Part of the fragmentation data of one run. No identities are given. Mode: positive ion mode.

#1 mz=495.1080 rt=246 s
{"ions": [[179.002,18],[197.010,25],[215.023,96],[237.090,24],[249.042,33],[267.053,79],[279.139,27],[285.062,100],[297.146,26],[303.029,28]]}

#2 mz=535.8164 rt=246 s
{"ions": [[133.085,100],[177.110,55],[233.076,36],[239.150,29],[279.135,27],[323.146,40],[323.181,35],[325.160,47],[325.199,75],[429.158,25]]}

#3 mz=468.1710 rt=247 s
{"ions": [[215.055,8],[228.072,6],[258.082,19],[267.088,14],[273.095,11],[279.137,5],[282.099,19],[285.062,5],[363.126,100],[364.129,10]]}

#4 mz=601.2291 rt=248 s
{"ions": [[267.087,8],[415.157,10],[415.657,4],[495.184,3],[496.181,100],[496.686,52],[497.184,16],[497.690,6],[515.157,5],[533.162,3]]}

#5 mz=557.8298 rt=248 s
{"ions": [[89.059,12],[133.085,33],[134.089,10],[166.092,11],[177.112,21],[347.008,39],[365.020,100],[366.024,14],[367.016,12],[515.158,9]]}

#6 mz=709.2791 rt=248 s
{"ions": [[233.076,7],[415.156,4],[415.659,3],[496.184,43],[496.686,21],[497.186,10],[499.193,100],[500.196,26],[501.196,4],[517.189,3]]}

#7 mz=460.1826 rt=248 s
{"ions": [[105.034,22],[233.078,100],[234.080,18],[249.142,24],[251.076,45],[265.102,27],[269.086,23],[274.111,41],[279.134,21],[355.138,36]]}

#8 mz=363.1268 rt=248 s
{"ions": [[105.033,100],[158.995,48],[177.055,53],[186.058,51],[223.074,48],[237.089,52],[258.084,44],[279.138,39],[285.063,64],[353.104,54]]}

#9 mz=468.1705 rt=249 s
{"ions": [[215.056,6],[249.075,4],[258.081,11],[261.110,7],[267.086,10],[273.093,7],[282.100,11],[285.061,6],[363.127,100],[364.131,12]]}

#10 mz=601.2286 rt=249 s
{"ions": [[133.085,46],[177.111,17],[221.139,16],[283.175,13],[393.166,11],[415.151,12],[415.674,9],[496.186,100],[496.688,53],[497.180,10]]}

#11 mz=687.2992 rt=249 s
{"ions": [[105.034,8],[149.059,73],[211.096,6],[223.073,11],[237.090,11],[251.104,9],[279.137,85],[280.140,11],[297.146,100],[298.152,12]]}

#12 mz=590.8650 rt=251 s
{"ions": [[89.059,13],[131.069,14],[133.087,100],[177.112,58],[199.127,13],[221.139,24],[283.183,14],[327.200,16],[337.104,28],[589.316,23]]}

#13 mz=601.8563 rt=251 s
{"ions": [[89.059,38],[133.085,100],[144.075,19],[151.040,33],[166.090,24],[177.111,66],[188.105,26],[221.140,35],[283.174,42],[365.137,29]]}

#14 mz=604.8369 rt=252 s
{"ions": [[89.058,60],[133.086,56],[144.078,20],[166.091,34],[177.111,54],[221.141,28],[305.139,30],[365.134,41],[601.329,25],[604.833,100]]}

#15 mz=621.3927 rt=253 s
{"ions": [[89.060,21],[133.084,95],[166.092,18],[177.111,100],[188.102,35],[221.137,25],[277.105,47],[309.191,15],[327.199,19],[337.099,15]]}

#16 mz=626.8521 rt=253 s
{"ions": [[89.061,14],[133.086,68],[166.089,29],[177.114,28],[188.098,21],[233.076,21],[267.159,17],[615.360,17],[623.881,23],[626.843,100]]}

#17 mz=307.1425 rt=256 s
{"ions": [[105.033,2],[128.985,4],[155.038,15],[173.049,7],[191.059,27],[209.069,100],[210.071,7],[211.072,2],[215.021,3],[227.081,11]]}

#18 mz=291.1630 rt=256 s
{"ions": [[157.070,5],[175.080,17],[176.081,6],[193.091,100],[194.093,24],[195.092,14],[209.068,12],[213.095,6],[231.103,5],[273.154,10]]}

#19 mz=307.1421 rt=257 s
{"ions": [[84.955,2],[155.040,6],[173.048,13],[191.059,22],[192.064,2],[209.069,100],[210.071,8],[211.070,4],[215.029,2],[227.078,8]]}

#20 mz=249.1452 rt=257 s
{"ions": [[91.055,8],[95.084,11],[97.970,8],[105.032,8],[123.080,11],[173.046,9],[189.073,9],[191.056,15],[200.046,14],[209.068,100]]}

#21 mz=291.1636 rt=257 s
{"ions": [[157.072,12],[175.078,24],[193.092,100],[194.092,28],[195.090,21],[209.068,17],[231.107,10],[257.145,6],[273.153,7],[275.158,8]]}

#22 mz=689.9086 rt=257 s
{"ions": [[131.069,27],[133.085,100],[177.111,48],[188.105,46],[221.136,32],[233.083,25],[265.163,28],[283.172,39],[343.105,30],[689.901,50]]}

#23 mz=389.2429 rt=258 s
{"ions": [[175.081,26],[193.091,100],[194.090,23],[195.090,12],[197.014,8],[209.068,39],[215.023,11],[271.057,13],[273.152,23],[274.155,12]]}

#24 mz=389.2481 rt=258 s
{"ions": [[181.053,4],[182.051,4],[192.958,4],[193.091,23],[195.094,5],[196.096,4],[209.068,5],[255.150,7],[273.152,8],[389.249,100]]}

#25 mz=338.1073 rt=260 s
{"ions": [[150.055,55],[161.058,45],[178.083,49],[181.040,83],[191.057,39],[196.144,38],[199.045,100],[215.113,48],[318.205,67],[336.157,46]]}

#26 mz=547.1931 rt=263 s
{"ions": [[233.077,13],[267.158,3],[335.177,4],[336.184,2],[337.103,100],[338.107,13],[339.103,3]]}

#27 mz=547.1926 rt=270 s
{"ions": [[233.078,12],[234.076,3],[265.141,2],[277.137,3],[279.114,2],[335.179,5],[337.103,100],[337.167,3],[338.107,21],[339.110,5]]}

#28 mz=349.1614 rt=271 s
{"ions": [[107.055,50],[107.083,61],[115.007,52],[178.998,49],[181.041,72],[202.107,57],[229.909,52],[261.113,59],[333.194,57],[349.165,100]]}

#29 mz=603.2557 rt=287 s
{"ions": [[175.068,4],[181.085,5],[197.016,5],[221.077,4],[261.106,23],[262.113,5],[266.132,4],[365.136,100],[365.191,5],[366.136,30]]}

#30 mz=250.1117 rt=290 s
{"ions": [[105.033,62],[135.050,17],[163.076,18],[181.034,26],[199.044,100],[200.046,21],[201.041,15],[221.066,21],[239.076,62],[240.079,21]]}

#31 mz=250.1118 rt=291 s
{"ions": [[105.033,79],[135.052,18],[181.036,25],[199.046,100],[200.048,19],[201.045,23],[221.065,45],[239.074,77],[240.077,24],[241.074,22]]}

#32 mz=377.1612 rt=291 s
{"ions": [[105.033,17],[160.992,5],[179.001,7],[197.011,7],[209.069,8],[215.022,18],[258.100,100],[277.074,4],[295.084,17],[313.095,24]]}

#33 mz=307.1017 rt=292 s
{"ions": [[105.033,58],[119.035,13],[145.014,13],[181.036,16],[199.043,100],[200.045,35],[201.046,28],[215.020,12],[239.077,31],[241.080,14]]}

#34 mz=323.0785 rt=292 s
{"ions": [[92.999,9],[160.989,32],[175.008,12],[179.000,20],[184.067,8],[197.010,25],[202.014,15],[215.024,100],[229.041,12],[233.036,10]]}

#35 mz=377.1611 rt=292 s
{"ions": [[105.033,14],[191.057,11],[197.009,7],[209.072,10],[215.022,34],[249.100,8],[258.100,100],[277.074,8],[295.084,23],[313.093,25]]}

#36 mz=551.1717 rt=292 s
{"ions": [[160.995,30],[197.012,36],[215.022,69],[261.108,62],[295.085,91],[313.050,23],[313.094,100],[331.064,49],[332.062,20],[333.060,24]]}

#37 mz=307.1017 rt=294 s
{"ions": [[105.033,41],[173.020,19],[181.037,29],[182.036,21],[197.014,18],[199.046,100],[200.046,29],[215.019,27],[221.064,23],[239.073,45]]}

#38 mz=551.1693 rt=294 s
{"ions": [[160.993,23],[215.022,87],[255.051,24],[261.108,24],[277.074,21],[295.086,85],[313.051,27],[313.095,100],[331.063,57],[333.056,26]]}

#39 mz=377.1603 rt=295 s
{"ions": [[105.033,20],[179.000,10],[197.011,21],[197.082,35],[209.068,10],[215.022,51],[258.100,100],[277.072,22],[295.084,52],[313.095,32]]}

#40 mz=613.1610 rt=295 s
{"ions": [[271.017,22],[289.025,7],[295.086,12],[313.096,17],[375.042,58],[375.177,7],[376.048,8],[393.051,100],[394.053,24],[395.054,10]]}

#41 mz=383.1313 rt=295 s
{"ions": [[105.033,45],[160.989,17],[179.000,17],[197.013,22],[215.022,100],[233.033,20],[235.003,15],[253.016,37],[295.091,19],[311.052,19]]}

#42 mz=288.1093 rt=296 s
{"ions": [[98.027,6],[105.036,7],[149.061,7],[160.990,19],[177.127,7],[197.010,34],[215.022,100],[221.094,6],[233.034,11],[277.070,12]]}

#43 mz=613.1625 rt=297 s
{"ions": [[261.106,10],[271.012,11],[289.027,7],[295.085,11],[313.093,11],[375.041,54],[375.204,9],[377.193,13],[393.050,100],[394.052,10]]}

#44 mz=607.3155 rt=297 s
{"ions": [[247.085,8],[261.109,17],[269.106,10],[366.135,14],[367.141,12],[369.193,49],[370.197,13],[387.203,100],[388.206,24],[607.315,9]]}

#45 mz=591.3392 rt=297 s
{"ions": [[231.108,9],[261.109,83],[262.111,11],[271.138,15],[335.204,17],[353.227,100],[354.230,19],[371.224,36],[372.226,11],[373.224,9]]}

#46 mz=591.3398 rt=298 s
{"ions": [[231.104,8],[261.109,92],[262.109,9],[271.137,11],[335.207,14],[353.227,100],[354.230,17],[355.241,5],[371.227,28],[372.228,9]]}

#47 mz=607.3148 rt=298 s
{"ions": [[247.082,13],[261.110,10],[287.115,10],[351.182,14],[365.135,7],[366.139,8],[369.192,62],[370.195,11],[387.203,100],[388.210,27]]}

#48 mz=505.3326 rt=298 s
{"ions": [[215.025,11],[261.106,22],[262.114,7],[265.143,3],[267.156,73],[268.159,9],[277.076,3],[295.083,4],[447.173,3],[505.333,100]]}

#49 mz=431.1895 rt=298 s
{"ions": [[105.033,32],[163.076,30],[199.044,100],[201.043,23],[237.061,23],[239.075,67],[240.076,25],[261.102,28],[279.107,23],[431.187,27]]}

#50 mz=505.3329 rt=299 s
{"ions": [[215.021,7],[261.108,23],[262.110,7],[263.115,8],[264.121,4],[264.168,2],[265.143,5],[267.156,43],[268.158,9],[505.332,100]]}

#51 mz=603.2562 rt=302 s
{"ions": [[219.139,3],[233.078,4],[259.094,6],[261.106,32],[285.065,3],[365.133,100],[366.135,26],[367.137,4],[369.196,3],[373.135,3]]}

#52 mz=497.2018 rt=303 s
{"ions": [[175.111,4],[259.092,22],[260.093,3],[261.109,100],[262.113,12],[317.133,4],[377.157,5],[437.177,6],[438.183,2],[497.199,6]]}

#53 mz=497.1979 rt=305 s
{"ions": [[117.070,4],[181.040,2],[259.093,12],[261.109,100],[262.109,7],[317.137,4],[377.157,7],[437.180,14],[438.177,2],[497.199,9]]}

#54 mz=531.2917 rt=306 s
{"ions": [[191.099,8],[233.077,10],[259.094,8],[261.110,100],[262.110,16],[263.111,9],[291.157,19],[292.198,9],[293.139,11],[293.173,33]]}

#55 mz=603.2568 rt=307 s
{"ions": [[149.060,5],[243.098,5],[259.093,13],[261.110,18],[262.108,5],[293.166,9],[363.152,5],[365.135,100],[366.139,15],[367.139,5]]}

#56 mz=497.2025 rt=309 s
{"ions": [[151.110,2],[175.109,4],[259.092,100],[260.097,12],[261.108,75],[262.113,12],[317.139,2],[377.153,7],[437.176,7],[497.197,4]]}

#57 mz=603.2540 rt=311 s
{"ions": [[210.090,3],[261.109,27],[307.109,4],[337.098,6],[365.136,100],[365.187,5],[366.134,16],[367.138,3],[383.190,4],[601.358,4]]}

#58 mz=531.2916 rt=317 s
{"ions": [[165.128,5],[233.080,5],[259.093,6],[261.107,100],[262.112,12],[264.128,4],[272.148,5],[287.089,5],[291.152,5],[337.100,12]]}

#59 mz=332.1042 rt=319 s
{"ions": [[92.058,5],[105.034,100],[106.042,6],[140.015,11],[149.059,72],[150.061,7],[151.066,5],[189.038,6],[231.171,5],[253.130,7]]}

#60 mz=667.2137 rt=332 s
{"ions": [[169.100,5],[227.142,10],[335.218,6],[337.103,47],[338.106,6],[353.098,100],[354.101,27],[489.214,4],[549.229,8],[609.251,14]]}

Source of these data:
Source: Homo sapiens
Mass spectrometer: maXis
Study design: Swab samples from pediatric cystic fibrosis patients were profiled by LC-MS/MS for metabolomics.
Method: maXis LC-MS/MS
Clinical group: pediatric cystic fibrosis
Project: Pediatric CF samples
